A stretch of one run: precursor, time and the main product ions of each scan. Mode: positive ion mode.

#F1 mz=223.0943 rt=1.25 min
223.094 100
185.013 6
213.007 5
205.083 4

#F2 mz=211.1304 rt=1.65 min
211.130 100
126.091 11
175.039 9
193.050 9
132.147 6
74.887 5
77.920 5

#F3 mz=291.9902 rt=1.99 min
268.974 100
286.985 91
291.989 25
224.984 18
176.963 9
192.958 8
72.937 7
132.124 6
147.119 6
58.065 6
199.943 6

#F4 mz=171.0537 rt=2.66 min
153.044 100
151.039 23
171.054 12

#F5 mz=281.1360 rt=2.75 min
281.135 100
263.125 12
221.056 5
223.095 5
86.096 4

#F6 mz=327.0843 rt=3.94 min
327.084 100
309.074 6
173.020 6
317.273 5
85.065 4
83.026 4
152.012 4
316.722 4
88.980 4

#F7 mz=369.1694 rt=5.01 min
177.091 100
319.132 80
369.165 57
151.075 52
337.144 32
149.060 32
191.070 31
121.064 29
309.149 25
179.070 25
95.085 25
351.158 22
81.070 20
179.143 19
109.101 18
201.055 17
135.116 17
67.054 16

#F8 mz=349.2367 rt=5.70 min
349.235 100
81.070 55
95.085 42
93.070 26
219.174 24
109.065 24
105.070 22
121.101 22
119.086 21
107.085 21
67.055 20
109.101 20
91.054 20
79.054 18
147.117 17
69.070 17
133.101 16
145.101 16

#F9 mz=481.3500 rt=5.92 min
481.350 100
109.101 12
95.086 11
340.281 9
81.070 8
185.134 7
107.085 7
93.070 7
274.127 6
333.225 6
299.688 6
215.144 6
69.034 5
69.070 5
190.163 5

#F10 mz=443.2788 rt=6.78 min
191.106 100
443.275 94
137.060 71
149.060 58
425.266 34
69.070 26
95.086 19
235.170 16
93.070 14
83.086 14
81.070 13
121.065 13
327.197 12
67.055 12
163.075 12
71.086 10
109.102 10
55.055 9

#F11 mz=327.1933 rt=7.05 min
327.193 100
215.106 10
310.311 10
95.086 10
83.049 8
95.016 8
81.070 8
109.101 7
57.070 7
299.160 7
275.931 6
55.055 6
145.927 6
64.087 5

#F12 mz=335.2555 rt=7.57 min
335.256 100
81.070 11
95.086 10
67.054 9
93.070 6
107.085 6
135.116 5
121.101 5
109.101 5
186.094 4
278.336 4
123.118 4

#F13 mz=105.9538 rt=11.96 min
97.008 100
64.928 70
78.997 13
99.003 9
60.987 5

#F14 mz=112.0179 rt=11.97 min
89.002 100
70.942 84
88.952 58
98.007 46
106.963 17
88.004 6

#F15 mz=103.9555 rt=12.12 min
97.008 100
62.929 40
78.997 15
99.003 8
60.987 5

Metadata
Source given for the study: environmental samples
Acquired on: Q Exactive
Method: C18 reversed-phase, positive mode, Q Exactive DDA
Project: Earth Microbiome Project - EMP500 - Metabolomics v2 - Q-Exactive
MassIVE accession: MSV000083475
